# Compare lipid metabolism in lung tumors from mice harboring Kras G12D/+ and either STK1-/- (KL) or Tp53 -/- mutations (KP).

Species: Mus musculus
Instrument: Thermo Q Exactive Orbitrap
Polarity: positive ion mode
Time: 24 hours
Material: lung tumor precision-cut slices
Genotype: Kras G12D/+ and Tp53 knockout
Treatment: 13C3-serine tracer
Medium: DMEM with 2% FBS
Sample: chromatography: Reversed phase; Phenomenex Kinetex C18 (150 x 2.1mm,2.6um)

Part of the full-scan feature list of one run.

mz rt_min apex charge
1440.991 15.01 6.5e6 -
574.491 15.01 1.9e6 -
931.754 15.01 1.7e6 -
657.582 15.01 1.7e6 1
674.608 15.01 1.6e6 1
523.472 15.01 9.9e5 -
766.635 15.01 7.5e5 1
1423.965 15.02 7.0e6 1
832.735 15.02 2.5e6 -
555.517 15.02 1.0e6 -
640.651 15.03 4.3e6 1
830.699 15.03 2.6e6 1
1441.994 15.04 6.5e6 1
599.503 15.04 5.5e6 -
573.488 15.04 4.6e6 -
1445.946 15.04 2.4e6 1
833.738 15.04 2.2e6 1
1001.830 15.04 1.7e6 -
927.873 15.04 8.1e5 -
913.827 15.05 6.7e6 1
969.764 15.05 3.4e6 1
919.847 15.05 3.2e6 -
917.699 15.05 2.8e6 -
923.859 15.05 2.6e6 1
941.802 15.05 1.6e6 -
682.671 15.05 1.2e6 -
913.876 15.05 9.2e5 -
917.840 15.05 3.6e6 -
921.853 15.05 3.5e6 -
699.650 15.05 7.3e5 -
841.715 15.07 1.4e6 -
920.771 15.07 1.3e6 1
683.674 15.07 9.0e5 -
846.740 15.08 7.7e6 -
922.856 15.08 2.0e6 -
914.770 15.08 7.0e5 -
920.850 15.09 2.6e6 -
929.791 15.09 1.5e6 1
1497.980 15.10 8.0e5 -
1515.007 15.10 7.2e5 1
912.822 15.11 6.6e6 -
865.713 15.11 4.7e6 1
554.513 15.11 2.8e6 -
918.843 15.11 2.7e6 -
847.742 15.11 1.8e6 -
803.744 15.11 1.7e6 1
626.513 15.11 9.1e5 -
795.718 15.12 8.2e6 -
906.803 15.12 7.1e6 -
912.873 15.12 1.4e6 -
854.699 15.12 1.3e6 1
664.660 15.12 1.1e6 -
802.741 15.12 9.7e5 -
666.666 15.12 8.2e5 -
894.864 15.12 7.6e5 -
804.648 15.12 7.1e5 1
665.663 15.12 8.4e5 -
647.503 15.12 7.3e5 -
792.707 15.13 3.8e6 -
805.751 15.13 1.5e6 1
794.714 15.13 9.7e5 -
796.721 15.14 4.5e6 1
1554.374 15.14 2.7e6 1
799.731 15.14 1.0e6 -
1551.363 15.15 1.1e6 1
1458.376 15.15 1.1e6 1
1456.370 15.15 7.1e5 -
614.623 15.17 5.9e6 1
709.692 15.17 3.1e6 1
688.600 15.17 2.8e6 1
1532.392 15.17 2.8e6 1
793.711 15.17 2.2e6 -
1529.381 15.17 1.2e6 1
908.710 15.17 8.3e5 1
602.623 15.17 8.1e5 1
770.650 15.17 7.2e5 -
1480.358 15.18 1.8e6 -
1477.347 15.18 1.6e6 1
801.738 15.18 1.5e6 -
817.715 15.18 9.6e5 -
1557.387 15.18 9.4e5 -
1482.365 15.18 9.2e5 1
800.734 15.18 8.2e5 -
608.634 15.20 3.1e6 1
1481.361 15.20 1.7e6 -
556.530 15.21 6.1e6 1
1348.280 15.21 9.0e5 1
1491.007 15.23 1.5e6 1
1326.301 15.24 1.5e6 1
623.503 15.24 1.2e6 1
976.835 15.25 8.2e5 1
698.642 15.25 2.9e6 1
565.555 15.26 4.8e6 1
832.670 15.26 4.0e6 1
1474.980 15.26 1.0e6 -
884.710 15.26 8.7e5 -
583.566 15.27 5.1e6 1
938.799 15.27 3.5e6 1
552.498 15.27 2.1e6 -
959.883 15.27 1.9e6 -
856.715 15.27 9.5e5 -
735.709 15.27 7.5e5 -
716.634 15.28 4.8e6 1
842.744 15.29 4.4e6 -
869.749 15.29 3.7e6 -
549.488 15.29 2.7e6 1
844.751 15.29 2.6e6 1
843.824 15.29 1.4e6 -
968.760 15.29 9.1e5 -
598.577 15.29 7.8e5 -
808.776 15.29 7.5e5 -
1471.962 15.30 4.0e6 1
960.885 15.30 7.0e5 -
634.650 15.31 5.3e6 1
852.645 15.31 1.3e6 -
937.795 15.32 5.2e6 -
935.789 15.32 4.8e6 -
940.809 15.32 9.7e5 -
980.846 15.32 7.7e5 -
870.752 15.32 1.5e6 -
867.786 15.32 8.4e5 -
880.776 15.33 8.4e5 -
694.598 15.33 7.3e5 -
828.713 15.34 2.2e6 -
871.750 15.34 1.7e6 -
920.311 15.34 1.1e6 1
1356.369 15.34 7.1e5 -
934.786 15.35 7.0e6 -
1350.373 15.35 3.8e6 1
936.792 15.35 2.0e6 -
966.754 15.38 2.7e6 -
537.524 15.38 1.5e6 -
856.680 15.38 1.1e6 -
1040.770 15.38 7.5e5 1
642.603 15.39 6.7e6 1
884.769 15.40 1.9e6 1
854.745 15.40 1.2e6 1
1057.899 15.41 8.7e5 -
874.717 15.42 3.6e6 -
956.767 15.42 2.1e6 1
954.820 15.42 1.6e6 1
897.841 15.42 1.3e6 -
881.759 15.42 1.2e6 -
924.705 15.42 8.5e5 1
836.734 15.42 7.0e5 1
885.801 15.43 4.5e6 1
921.755 15.43 2.8e6 -
904.775 15.43 2.0e6 1
967.757 15.43 1.8e6 -
1417.995 15.43 1.1e6 1
1023.820 15.43 1.0e6 -
1025.827 15.43 1.0e6 -
895.835 15.43 8.5e5 -
782.462 15.43 8.3e5 -
895.866 15.43 7.8e5 -
810.755 15.43 7.5e5 -
842.723 15.44 5.6e6 -
847.739 15.44 1.6e6 -
1399.964 15.44 1.3e6 -
891.852 15.44 1.3e6 -
781.460 15.46 2.2e6 -
1416.991 15.46 1.4e6 -
890.850 15.46 9.7e5 -
865.764 15.46 8.3e5 -
894.831 15.46 7.2e5 -
920.752 15.46 7.2e6 -
953.817 15.46 6.1e6 -
903.741 15.46 5.7e6 -
906.751 15.46 5.1e6 1
952.777 15.46 4.2e6 1
869.732 15.46 2.4e6 1
918.745 15.46 2.4e6 -
887.747 15.46 1.7e6 1
919.717 15.46 1.4e6 -
893.859 15.46 1.1e6 -
889.845 15.46 1.1e6 -
875.721 15.46 1.1e6 -
892.855 15.46 8.5e5 -
888.841 15.46 7.3e5 -
656.582 15.47 2.5e6 1
866.723 15.47 2.3e6 1
609.582 15.47 1.3e6 -
1400.968 15.47 1.1e6 -
1032.895 15.47 8.9e5 1
943.816 15.47 7.1e5 1
605.548 15.48 3.2e6 1
1056.896 15.48 1.0e6 -
988.926 15.48 8.0e5 -
983.883 15.49 3.2e6 -
778.743 15.49 2.4e6 1
624.592 15.49 8.5e5 1
660.614 15.49 8.3e5 -
674.608 15.49 7.6e5 1
896.836 15.49 7.5e5 -
702.675 15.51 1.4e6 -
780.707 15.51 8.5e5 1
945.764 15.52 7.5e6 -
943.758 15.52 3.7e6 1
932.806 15.52 9.8e5 1
684.665 15.52 9.6e5 1
